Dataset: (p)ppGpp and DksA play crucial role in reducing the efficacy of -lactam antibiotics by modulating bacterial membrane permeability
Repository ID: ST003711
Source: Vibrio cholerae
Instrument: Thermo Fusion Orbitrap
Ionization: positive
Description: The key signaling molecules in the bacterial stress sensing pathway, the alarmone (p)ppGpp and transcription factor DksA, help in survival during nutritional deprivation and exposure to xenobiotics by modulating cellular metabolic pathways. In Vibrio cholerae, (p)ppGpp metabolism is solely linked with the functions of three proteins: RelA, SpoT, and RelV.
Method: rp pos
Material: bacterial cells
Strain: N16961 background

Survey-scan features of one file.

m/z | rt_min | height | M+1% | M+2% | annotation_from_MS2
900.6355 | 11.69 | 8.8e4 | 95 | - |
729.5375 | 11.69 | 8.5e4 | - | - |
271.2631 | 11.69 | 7.0e4 | - | - |
721.5011 | 11.69 | 6.0e4 | - | - |
744.5532 | 11.72 | 6.3e5 | 49 | 12 |
391.2842 | 11.72 | 5.4e5 | 23 | - |
542.8771 | 11.72 | 4.2e5 | 62 | - |
413.2664 | 11.72 | 4.2e5 | 26 | - |
399.2589 | 11.72 | 4.1e5 | 25 | 13 |
743.5430 | 11.72 | 1.7e5 | - | - |
534.8882 | 11.72 | 6.7e4 | 75 | - |
439.2033 | 11.72 | 5.3e4 | - | - |
529.8689 | 11.75 | 7.5e4 | 48 | - |
270.2792 | 11.78 | 1.0e5 | 20 | - |
457.3501 | 11.78 | 6.8e4 | 24 | - |
496.4208 | 11.78 | 5.2e4 | 29 | - |
377.7385 | 11.81 | 1.0e6 | 45 | - |
735.4959 | 11.81 | 1.6e5 | 76 | - |
577.5195 | 11.81 | 7.7e4 | - | - |
722.4880 | 11.81 | 6.7e4 | 78 | - |
364.7306 | 11.84 | 2.0e5 | 42 | - |
369.7497 | 11.84 | 1.7e5 | 48 | - |
740.5209 | 11.84 | 1.2e5 | 56 | 13 |
391.7541 | 11.84 | 7.6e4 | 48 | - |
743.4829 | 11.84 | 7.2e4 | - | - |
370.7579 | 11.84 | 4.6e4 | 47 | - |
378.7470 | 11.87 | 2.3e5 | 47 | - |
800.4749 | 11.87 | 5.3e4 | 36 | 25 |
512.5038 | 11.90 | 4.4e5 | 37 | 7 | C32H66NO3+
166.9849 | 11.90 | 5.5e4 | - | - |
116.9860 | 11.98 | 1.4e6 | 3 | 1 |
149.0122 | 11.98 | 5.3e5 | - | - |
134.9966 | 11.98 | 5.2e5 | - | - |
84.9599 | 11.98 | 4.8e5 | - | - |
133.0347 | 11.98 | 2.7e5 | 4 | 14 |
162.9914 | 11.98 | 1.0e5 | - | - |
101.0033 | 11.98 | 8.1e4 | - | - |
140.9525 | 11.98 | 7.1e4 | - | - |
120.9809 | 11.98 | 4.9e4 | - | - |
301.1687 | 12.01 | 1.4e5 | - | - |
155.0295 | 12.01 | 1.2e5 | - | - |
309.2036 | 12.01 | 9.1e4 | 21 | - |
101.0085 | 12.01 | 5.7e4 | - | - |
297.2400 | 12.04 | 3.5e5 | 17 | - |
283.2244 | 12.04 | 1.9e5 | - | - | C15H32NaO3+
102.9704 | 12.04 | 1.3e5 | - | - |
185.1149 | 12.04 | 5.4e4 | - | - |
141.0139 | 12.07 | 5.8e4 | - | - |
127.0346 | 12.10 | 1.3e5 | - | - |
148.9758 | 12.13 | 4.5e4 | - | - |
162.9914 | 12.25 | 9.2e4 | - | - |
153.0339 | 12.43 | 8.2e4 | - | - |
118.9791 | 12.43 | 6.4e4 | - | - |
181.0287 | 12.43 | 6.4e4 | - | - |
125.0390 | 12.52 | 1.7e5 | 3 | - |
162.9914 | 12.52 | 6.8e4 | - | - |
